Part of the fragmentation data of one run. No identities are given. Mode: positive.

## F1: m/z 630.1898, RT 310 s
207.0302:5 223.0624:18 266.9995:14 281.0498:12 297.0797:7 341.0169:5 355.0696:51 371.1017:72 445.1311:6 571.3762:15 630.1873:100

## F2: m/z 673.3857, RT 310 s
59.0601:14 59.0665:23 147.0648:14 184.0702:73 282.0464:38 415.0481:96 416.0391:76 496.3281:25 548.0160:27 638.0980:22 656.1121:80 656.4812:7 671.3095:30 673.3795:100

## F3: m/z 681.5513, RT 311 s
474.4634:1 498.4832:10 509.1887:1 565.2434:1 608.3928:2 621.3042:7 622.4751:24 664.4625:4 681.5482:100

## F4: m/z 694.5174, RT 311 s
474.4546:3 492.4754:6 579.5340:77 654.4143:4 664.9867:5 694.5173:100

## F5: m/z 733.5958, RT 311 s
184.0722:25 675.5397:100 733.5878:39

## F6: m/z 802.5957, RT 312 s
184.0728:18 784.5842:100 802.5939:82

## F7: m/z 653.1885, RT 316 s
59.0624:23 119.0881:2 262.9832:1 413.2625:1 636.3394:4 636.3929:2 653.1902:100

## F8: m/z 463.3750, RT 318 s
71.0849:2 73.0740:2 165.0897:22 193.0854:16 211.0931:8 256.2594:1 301.1318:18 338.3464:10 338.3743:5 361.3042:2 399.3884:2 445.3578:3 445.3898:17 446.2771:5 446.3607:5 446.3835:9 463.3784:100

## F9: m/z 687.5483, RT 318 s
113.1321:1 149.0234:7 150.0198:1 167.0316:3 184.0721:26 205.0832:2 279.1601:11 280.1647:4 391.2808:17 392.2867:23 408.3102:2 409.3152:2 669.5419:3 670.4432:1 687.5463:100

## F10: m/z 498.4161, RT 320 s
165.0894:63 193.0868:20 211.0961:25 449.3952:6 463.3758:100 498.4160:39

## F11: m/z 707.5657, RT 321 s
494.4886:1 500.4788:2 518.5029:2 524.4978:11 648.4951:21 707.5655:100

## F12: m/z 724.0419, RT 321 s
540.4732:79 541.4830:11 664.4668:100 665.4674:26 724.0417:17

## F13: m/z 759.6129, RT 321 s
184.0720:25 701.5593:100

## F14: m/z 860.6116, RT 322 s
262.2528:9 413.2619:6 414.2681:6 500.4862:6 518.4883:40 536.5114:8 680.5443:3 784.5834:3 802.5767:4 842.5894:60 860.6025:100

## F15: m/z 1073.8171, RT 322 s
540.4770:5 664.4693:15 723.5334:100 1073.8127:66

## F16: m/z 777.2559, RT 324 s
207.0325:5 223.0630:20 224.0647:9 266.9980:13 267.9981:8 281.0503:44 282.0510:27 297.0830:16 298.0833:11 341.0172:34 342.0181:28 355.0700:92 356.0705:84 371.1013:100 372.1017:97 389.1127:7 390.1110:7 415.0348:6 416.0369:6 429.0877:43 430.0904:52 445.1187:44 446.1205:63 503.1080:24 504.1056:54 519.1383:8 520.1403:20 726.1609:4 742.1951:82

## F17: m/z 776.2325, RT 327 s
207.0314:5 223.0631:18 266.9987:14 281.0508:42 297.0823:20 341.0178:34 355.0697:72 371.1009:100 389.1116:9 415.0372:8 429.0886:58 445.1198:63 503.1075:44 519.1389:17 741.1947:44 776.2300:83

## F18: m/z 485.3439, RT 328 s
59.0633:19 256.2739:2 467.3403:20 467.4673:4 468.4122:1 485.3437:100

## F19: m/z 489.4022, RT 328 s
59.0632:12 328.2578:3 364.3571:21 400.9962:2 489.4050:100

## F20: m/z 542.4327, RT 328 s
59.0646:3 114.0663:23 222.9966:4 225.0030:16 235.0214:2 235.0330:3 253.0298:5 253.0524:5 255.0935:2 495.2888:3 495.3117:3 507.3420:44 507.3745:7 524.3613:5 524.3729:4 525.3275:15 525.4214:10 525.4715:4 525.5023:3 540.7141:3 542.4321:100

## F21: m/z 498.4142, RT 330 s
165.0895:64 193.0858:16 211.0974:24 463.3764:100 463.4388:5 481.3780:5 481.4167:9 498.4149:60

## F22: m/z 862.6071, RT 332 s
184.0734:8 804.5542:100 862.6060:36

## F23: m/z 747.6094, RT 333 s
184.0724:40 689.5565:100 747.6003:93

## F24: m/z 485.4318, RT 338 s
59.0624:27 450.4369:6 468.3910:2 468.4446:2 485.4285:100

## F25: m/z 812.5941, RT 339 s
184.0729:15 752.5183:8 754.5317:100 794.6072:13 812.5958:79

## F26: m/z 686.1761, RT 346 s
149.0226:7 223.0632:7 267.0003:7 279.1574:8 281.0508:14 341.0186:7 355.0736:62 371.1024:56 391.2853:19 429.0826:10 445.1286:4 579.0987:3 686.1816:100

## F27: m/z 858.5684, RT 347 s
59.0626:1 184.0732:6 262.0511:2 544.3334:3 544.3549:2 651.5413:1 673.5101:1 685.0580:1 713.4981:1 756.5422:2 756.5815:1 757.5586:11 758.5609:3 766.5778:1 766.6094:1 784.5816:1 798.4943:2 799.5181:1 799.5588:1 800.5775:15 814.5229:2 840.5886:1 840.6474:1 841.5693:1 858.5789:100

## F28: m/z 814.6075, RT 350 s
184.0726:11 756.5547:100 814.6054:28

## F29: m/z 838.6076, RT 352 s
184.0722:10 780.5522:100 838.6062:22

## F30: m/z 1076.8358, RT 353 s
666.4846:16 725.5533:100 1076.8385:68

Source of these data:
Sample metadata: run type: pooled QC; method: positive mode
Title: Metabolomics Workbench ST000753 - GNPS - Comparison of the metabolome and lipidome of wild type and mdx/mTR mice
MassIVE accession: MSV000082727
